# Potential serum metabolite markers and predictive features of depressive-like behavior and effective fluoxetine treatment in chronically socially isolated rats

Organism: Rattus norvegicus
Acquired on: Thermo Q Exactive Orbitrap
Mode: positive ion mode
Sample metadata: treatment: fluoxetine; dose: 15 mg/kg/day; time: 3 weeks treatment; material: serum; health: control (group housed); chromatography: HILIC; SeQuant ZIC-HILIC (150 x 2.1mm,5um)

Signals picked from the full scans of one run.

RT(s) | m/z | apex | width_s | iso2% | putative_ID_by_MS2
690 | 294.938 | 4.0e7 | 32 | 1 |
690 | 566.888 | 3.2e7 | 29 | 3 |
690 | 634.875 | 2.6e7 | 29 | 3 |
690 | 702.862 | 1.9e7 | 26 | 4 |
690 | 770.849 | 1.4e7 | 23 | 4 |
690 | 838.836 | 1.0e7 | 26 | 5 |
690 | 444.928 | 3.9e6 | 32 | - |
690 | 580.903 | 2.9e6 | 26 | 5 |
690 | 172.979 | 2.3e6 | 36 | - |
690 | 308.954 | 2.3e6 | 32 | - |
690 | 648.890 | 2.3e6 | 26 | 7 |
690 | 600.881 | 2.1e6 | 23 | - |
690 | 144.102 | 1.9e6 | 13 | - |
690 | 226.942 | 1.7e6 | 29 | - |
690 | 716.877 | 1.7e6 | 26 | - |
693 | 90.055 | 6.2e6 | 26 | - |
693 | 804.843 | 4.0e6 | 23 | - |
693 | 736.856 | 3.8e6 | 23 | - |
693 | 512.916 | 3.6e6 | 26 | - |
693 | 668.868 | 3.0e6 | 26 | - |
693 | 132.102 | 2.6e6 | 26 | - |
693 | 872.830 | 2.1e6 | 23 | - |
693 | 199.990 | 1.9e6 | 26 | - |
703 | 64.016 | 1.6e8 | 19 | - |
703 | 83.060 | 6.1e7 | 33 | - |
703 | 214.006 | 9.9e6 | 10 | - |
703 | 192.024 | 8.0e6 | 10 | - |
703 | 281.993 | 7.7e6 | 10 | - |
703 | 118.061 | 3.6e6 | 13 | - |
703 | 349.980 | 3.1e6 | 10 | - |
703 | 417.967 | 3.0e6 | 10 | - |
703 | 485.955 | 2.3e6 | 10 | - |
703 | 553.942 | 1.7e6 | 10 | - |
706 | 173.029 | 3.3e6 | 13 | - |
712 | 90.977 | 6.1e7 | 19 | - |
716 | 395.002 | 4.0e6 | 10 | - |
716 | 462.989 | 3.0e6 | 10 | - |
716 | 230.095 | 1.6e6 | 13 | - |
719 | 191.040 | 8.3e7 | 13 | - |
719 | 83.060 | 7.4e7 | 13 | - |
719 | 359.090 | 1.1e7 | 10 | - |
719 | 259.027 | 8.0e6 | 13 | - |
719 | 327.014 | 8.0e6 | 10 | - |
719 | 171.076 | 4.4e6 | 10 | - |
719 | 76.039 | 4.3e6 | 10 | - |
722 | 147.076 | 1.2e8 | 13 | 1 | Glutamine, C5H10N2O3 [M+H]+
722 | 130.050 | 7.8e7 | 13 | - |
722 | 169.058 | 1.7e7 | 10 | - | C5H10N2O3 [M+Na]+
722 | 84.044 | 6.8e6 | 13 | - | C4H6NO+
722 | 81.045 | 6.7e6 | 16 | - |
722 | 120.003 | 4.6e6 | 13 | - |
725 | 166.053 | 1.1e7 | 13 | 4 | Methionine sulfoxide, C5H11NO3S [M+H]+
725 | 188.035 | 4.0e6 | 16 | - |
725 | 210.017 | 3.3e6 | 13 | - |
725 | 100.075 | 2.8e6 | 39 | - |
725 | 104.107 | 1.8e6 | 46 | - |
729 | 106.050 | 1.3e7 | 13 | - |
732 | 133.061 | 1.8e7 | 13 | - |
732 | 81.045 | 6.8e6 | 16 | - |
732 | 150.013 | 5.9e6 | 13 | - |
732 | 118.086 | 4.0e6 | 33 | - |
732 | 177.024 | 3.1e6 | 13 | - |
732 | 88.039 | 3.0e6 | 16 | - |
732 | 60.045 | 2.0e6 | 10 | - |
732 | 132.076 | 1.6e6 | 13 | 3 |
735 | 83.060 | 6.6e7 | 13 | - |
735 | 106.050 | 6.1e7 | 10 | 1 |
735 | 212.100 | 3.4e6 | 10 | - |
735 | 110.057 | 3.0e6 | 10 | - |
735 | 190.118 | 2.0e6 | 10 | - |
742 | 162.112 | 1.7e6 | 53 | - | C7H16NO3+
745 | 81.045 | 6.0e6 | 13 | - |
755 | 83.060 | 7.1e7 | 36 | - |
758 | 205.082 | 4.6e6 | 13 | - | Glutamylglycine, C7H12N2O5 [M+H]+
758 | 113.107 | 2.6e6 | 17 | - | 1,4-Diazabicyclo[2.2.2]octane, C6H12N2 [M+H]+
758 | 129.102 | 1.7e6 | 13 | - |
765 | 176.103 | 5.5e7 | 13 | - | C6H13N3O3 [M+H]+
765 | 159.076 | 3.6e7 | 13 | - |
765 | 198.085 | 1.6e7 | 13 | - |
765 | 113.071 | 3.1e6 | 13 | - |
768 | 81.045 | 7.3e6 | 37 | - |
768 | 118.086 | 3.8e6 | 70 | - |
768 | 84.064 | 3.5e6 | 26 | - |
768 | 95.060 | 2.9e6 | 152 | - | C5H7N2+
768 | 100.076 | 2.9e6 | 40 | - |
772 | 132.102 | 2.3e6 | 50 | - | C6H14NO2+
782 | 276.118 | 5.5e6 | 13 | - | C10H18N3O6+
802 | 255.064 | 3.6e6 | 13 | - |
805 | 83.060 | 8.9e7 | 53 | - |
808 | 81.045 | 6.1e6 | 53 | - |
808 | 582.292 | 2.8e6 | 13 | - |
815 | 632.816 | 8.9e6 | 13 | - |
835 | 245.185 | 1.9e6 | 13 | - |
838 | 258.110 | 2.1e8 | 16 | 1 | C8H21NO6P+
838 | 280.091 | 2.6e7 | 20 | 1 | Glycero-3-phosphocholine, C8H20NO6P [M+Na]+
838 | 537.194 | 1.2e7 | 16 | 3 | C16H40N2NaO12P2+
838 | 515.212 | 6.2e6 | 13 | 4 | C16H41N2O12P2+
838 | 184.073 | 2.2e6 | 16 | - | C5H15NO4P+
842 | 104.107 | 4.3e6 | 23 | - | C5H14NO+
842 | 64.016 | 1.6e6 | 56 | - |
845 | 83.060 | 8.4e7 | 30 | - |
865 | 83.060 | 5.6e7 | 16 | - |
865 | 229.129 | 1.9e6 | 16 | - |
871 | 245.185 | 2.5e6 | 13 | - | C12H25N2O3+
878 | 83.060 | 5.9e7 | 33 | - |
878 | 95.060 | 2.4e6 | 154 | - | C5H7N2+
878 | 104.107 | 1.8e6 | 30 | - | C5H14NO [M]+
894 | 203.150 | 1.1e7 | 26 | - | C8H18N4O2 [M+H]+
901 | 81.045 | 6.1e6 | 89 | - | C4H5N2+
901 | 104.107 | 2.4e6 | 46 | - | C5H14NO [M]+
904 | 182.985 | 4.7e6 | 13 | 4 |
904 | 197.000 | 2.6e6 | 13 | 10 |
904 | 118.086 | 2.3e6 | 121 | - | C5H12NO2+
904 | 138.995 | 1.9e6 | 13 | - |
904 | 146.980 | 1.8e6 | 13 | - |
911 | 151.035 | 2.8e6 | 62 | 14 |
911 | 132.102 | 1.9e6 | 134 | - | C6H14NO2+
920 | 188.139 | 2.0e7 | 13 | - | NIL, C8H17N3O2 [M+H]+
924 | 83.060 | 6.2e7 | 43 | - |
947 | 174.123 | 4.0e6 | 13 | - |
947 | 189.134 | 3.8e6 | 20 | - | C7H17N4O2+
953 | 170.092 | 1.8e7 | 16 | - |
953 | 124.087 | 4.0e6 | 16 | - | C6H10N3+
953 | 224.083 | 1.6e6 | 788 | - | C12H15ClNO+
963 | 83.060 | 7.6e7 | 43 | - | C4H7N2+
969 | 156.077 | 1.6e8 | 13 | - |
969 | 110.071 | 3.8e7 | 13 | - |
969 | 165.088 | 3.5e7 | 13 | - |
969 | 118.079 | 1.2e7 | 13 | - |
969 | 100.075 | 4.3e6 | 112 | - | C5H10NO+
969 | 178.058 | 3.8e6 | 13 | - |
983 | 161.128 | 1.8e7 | 13 | - | N-Methyllysine, C7H16N2O2 [M+H]+
983 | 100.075 | 4.7e6 | 30 | - | C5H10NO+
983 | 240.096 | 4.0e6 | 890 | - |
983 | 130.086 | 3.4e6 | 13 | - | C6H12NO2+
983 | 74.096 | 2.2e6 | 13 | - |
983 | 239.102 | 1.7e6 | 897 | - |
986 | 175.143 | 1.0e7 | 13 | - | C8H19N2O2+
986 | 130.097 | 1.7e6 | 10 | - |
989 | 175.119 | 2.2e8 | 16 | 1 | Arginine, C6H14N4O2 [M+H]+
989 | 158.092 | 2.9e6 | 16 | - |
993 | 185.127 | 1.4e7 | 16 | - |
993 | 349.229 | 4.0e6 | 13 | - | C12H29N8O4+
993 | 197.100 | 2.2e6 | 16 | - |
996 | 83.060 | 6.8e7 | 33 | - | C4H7N2+
999 | 170.092 | 2.3e7 | 13 | - | C7H12N3O2+
999 | 191.139 | 3.3e6 | 13 | - | C8H19N2O3+
1009 | 100.075 | 3.5e6 | 49 | - |
1012 | 148.116 | 1.0e7 | 20 | - |
1012 | 84.081 | 1.0e7 | 13 | - | C5H10N+
1015 | 147.113 | 1.7e8 | 13 | - |
1015 | 130.086 | 8.8e7 | 13 | - | C6H12NO2+
1015 | 155.127 | 7.5e6 | 13 | - |
1015 | 137.103 | 3.3e6 | 13 | - |
1015 | 129.102 | 3.2e6 | 13 | - |
1019 | 84.081 | 7.9e6 | 16 | - | C5H10N+
1022 | 83.060 | 5.6e7 | 10 | - |
1025 | 246.181 | 2.7e6 | 16 | - |
1035 | 133.097 | 3.4e7 | 16 | - |
1035 | 116.070 | 1.8e7 | 16 | - | C5H10NO2+
1035 | 115.086 | 3.6e6 | 10 | - | C5H11N2O+
1035 | 104.107 | 1.8e6 | 16 | - | C5H14NO [M]+
1038 | 189.159 | 7.8e7 | 13 | - |
1038 | 83.060 | 6.9e7 | 30 | - |
1038 | 81.045 | 5.0e6 | 49 | - |
1038 | 130.086 | 3.6e6 | 20 | - | C6H12NO2+
1055 | 84.064 | 2.6e6 | 40 | - |
1055 | 118.086 | 1.9e6 | 30 | - |
1061 | 81.045 | 4.3e6 | 13 | - |
1068 | 81.045 | 5.1e6 | 23 | - |
1071 | 83.060 | 3.8e7 | 13 | - | C4H7N2+
1088 | 309.165 | 4.2e6 | 13 | 2 |
1095 | 83.060 | 5.2e7 | 50 | - | C4H7N2+
1095 | 104.107 | 2.0e6 | 30 | - | C5H14NO [M]+
1108 | 100.076 | 3.6e6 | 63 | - | C5H10NO+
1111 | 104.107 | 2.0e6 | 66 | - | C5H14NO [M]+
1118 | 81.045 | 3.8e6 | 20 | - | C4H5N2+
1138 | 100.075 | 3.8e6 | 26 | - | C5H10NO+
1138 | 84.064 | 2.4e6 | 29 | - |
1151 | 188.175 | 2.5e6 | 16 | - |
1154 | 74.096 | 2.0e6 | 132 | - |
1157 | 83.060 | 5.2e7 | 33 | - |
1157 | 100.076 | 5.3e6 | 20 | - | C5H10NO+
1184 | 83.060 | 5.9e7 | 26 | - |
1184 | 112.087 | 4.1e7 | 13 | 1 | Histamine, C5H9N3 [M+H]+
1184 | 95.060 | 5.0e6 | 13 | - |
1184 | 81.045 | 4.6e6 | 59 | - |
1184 | 104.107 | 3.0e6 | 26 | - | C5H14NO [M]+
1184 | 123.085 | 2.7e6 | 257 | - |
1184 | 74.096 | 2.2e6 | 40 | - |
1187 | 167.012 | 2.5e6 | 16 | - |
1194 | 83.060 | 3.6e7 | 17 | - |
1194 | 74.096 | 1.9e6 | 20 | - |
1194 | 104.107 | 1.7e6 | 16 | - |
1200 | 104.107 | 2.0e6 | 33 | - | C5H14NO [M]+
1204 | 167.012 | 9.9e6 | 33 | 1 |
1204 | 181.028 | 2.6e6 | 33 | - |
1204 | 74.096 | 1.8e6 | 33 | - |
1207 | 83.060 | 5.2e7 | 27 | - |
1207 | 208.039 | 2.2e6 | 36 | 1 |
1210 | 81.045 | 3.5e6 | 17 | - |
1213 | 100.076 | 3.6e6 | 20 | - |
1223 | 83.060 | 5.1e7 | 33 | - |
1237 | 74.096 | 1.8e6 | 26 | - |
1240 | 81.045 | 4.2e6 | 36 | - |
1240 | 100.075 | 3.7e6 | 33 | - |
1243 | 83.060 | 4.6e7 | 13 | - |
1253 | 83.060 | 4.4e7 | 23 | - |
1270 | 100.075 | 3.9e6 | 43 | - | C5H10NO+
1270 | 123.085 | 2.1e6 | 26 | - |
1270 | 74.096 | 1.7e6 | 10 | - |
1283 | 123.085 | 2.5e6 | 13 | - |
1286 | 81.045 | 4.6e6 | 99 | 2 |
1286 | 104.107 | 2.5e6 | 63 | - | C5H14NO [M]+
1286 | 74.096 | 2.1e6 | 36 | - |
1289 | 83.060 | 5.4e7 | 13 | - |
1289 | 89.107 | 1.8e6 | 20 | - |
1326 | 74.096 | 1.7e6 | 13 | - |
1329 | 83.060 | 4.6e7 | 13 | - |
1336 | 83.060 | 4.6e7 | 26 | - |
1336 | 100.075 | 3.9e6 | 53 | - | C5H10NO+
1336 | 74.096 | 1.8e6 | 16 | - |
1346 | 104.107 | 2.1e6 | 92 | - | C5H14NO [M]+
1355 | 83.060 | 4.7e7 | 13 | - |
1355 | 123.085 | 2.0e6 | 26 | - |
1365 | 83.060 | 4.0e7 | 13 | - |
1369 | 83.060 | 4.5e7 | 13 | - |
1369 | 100.075 | 4.1e6 | 23 | - | C5H10NO+
1369 | 154.990 | 2.2e6 | 13 | - |
1369 | 123.085 | 2.2e6 | 30 | - |
1369 | 74.096 | 1.9e6 | 33 | - |
1382 | 182.985 | 6.6e6 | 33 | - |
1382 | 197.000 | 3.9e6 | 30 | - |
1382 | 154.990 | 2.5e6 | 20 | - |
1392 | 104.107 | 2.1e6 | 16 | - |
1395 | 83.060 | 5.4e7 | 43 | - |
1395 | 81.045 | 4.1e6 | 43 | - |
1408 | 123.085 | 2.1e6 | 20 | - |
1418 | 81.045 | 3.3e6 | 20 | - |
1428 | 83.060 | 4.4e7 | 13 | - |
1438 | 83.060 | 4.0e7 | 23 | - |
1444 | 123.085 | 2.2e6 | 56 | - |
1444 | 74.096 | 2.0e6 | 23 | - |
1448 | 104.107 | 1.8e6 | 30 | - |
1461 | 74.096 | 1.9e6 | 10 | - |
1464 | 83.060 | 4.9e7 | 30 | - |
1468 | 104.107 | 2.3e6 | 36 | - |
1468 | 74.096 | 1.7e6 | 16 | - |
1494 | 81.045 | 5.1e6 | 69 | - | C4H5N2+
1494 | 95.060 | 2.0e6 | 158 | - | C5H7N2+
1507 | 104.107 | 1.7e6 | 13 | - |
1510 | 95.060 | 2.2e6 | 16 | - | C5H7N2+
1510 | 123.085 | 1.7e6 | 16 | - |
1514 | 100.075 | 3.6e6 | 20 | - | C5H10NO+
1527 | 104.107 | 2.2e6 | 20 | - |
1530 | 83.060 | 6.1e7 | 20 | - |
1530 | 123.085 | 2.0e6 | 96 | - |
1533 | 81.045 | 5.7e6 | 13 | 1 |
1537 | 74.096 | 1.9e6 | 26 | - |
1557 | 95.060 | 2.6e6 | 46 | - | C5H7N2+
1557 | 104.107 | 2.1e6 | 13 | - |
1583 | 95.060 | 2.7e6 | 50 | - | C5H7N2+
1586 | 81.045 | 6.5e6 | 17 | - |
1617 | 81.045 | 7.1e6 | 20 | 1 |
1623 | 81.045 | 7.1e6 | 17 | - |
1623 | 182.985 | 1.9e6 | 27 | 8 |
1637 | 84.064 | 3.8e6 | 87 | - |
1653 | 81.045 | 8.1e6 | 107 | - | C4H5N2+
1653 | 95.060 | 3.5e6 | 60 | - | C5H7N2+
1667 | 83.060 | 8.3e7 | 33 | - |
1667 | 104.107 | 3.5e6 | 70 | - | C5H14NO [M]+
1677 | 100.075 | 4.3e6 | 163 | - | C5H10NO+
1677 | 84.064 | 4.0e6 | 13 | - |
1680 | 81.045 | 5.7e6 | 17 | - |
1684 | 95.060 | 3.2e6 | 44 | - | C5H7N2+
1693 | 83.060 | 8.9e7 | 34 | - |
1704 | 100.075 | 4.7e6 | 20 | - | C5H10NO+
1714 | 104.107 | 2.9e6 | 24 | - |
1717 | 83.060 | 9.6e7 | 31 | - |
1717 | 95.060 | 2.7e6 | 14 | - |
1731 | 83.060 | 1.0e8 | 17 | - |
1731 | 100.076 | 5.1e6 | 37 | - | C5H10NO+
1731 | 61.040 | 2.5e6 | 64 | - |
1744 | 104.107 | 2.5e6 | 44 | - |
1748 | 83.060 | 1.1e8 | 24 | - |
1748 | 81.045 | 6.2e6 | 48 | - |
1765 | 61.040 | 1.9e6 | 17 | - |
1772 | 83.060 | 8.5e7 | 27 | - |
1775 | 61.040 | 1.6e6 | 14 | - |
1778 | 95.060 | 3.3e6 | 20 | - | C5H7N2+
1785 | 81.045 | 7.0e6 | 38 | - |
1803 | 83.060 | 5.0e7 | 35 | - |
1813 | 95.060 | 2.8e6 | 31 | - | C5H7N2+
1816 | 81.045 | 6.0e6 | 21 | 1 |
1823 | 83.060 | 5.5e7 | 35 | - |
1844 | 100.076 | 3.6e6 | 78 | - | C5H10NO+
1862 | 83.060 | 4.4e7 | 14 | - |
1866 | 81.045 | 5.7e6 | 28 | - |
1880 | 83.060 | 5.4e7 | 43 | - |
1908 | 95.060 | 2.8e6 | 46 | - | C5H7N2+
1919 | 83.060 | 5.3e7 | 35 | - |
1943 | 95.060 | 2.2e6 | 18 | - | C5H7N2+
1954 | 95.060 | 2.3e6 | 42 | - | C5H7N2+
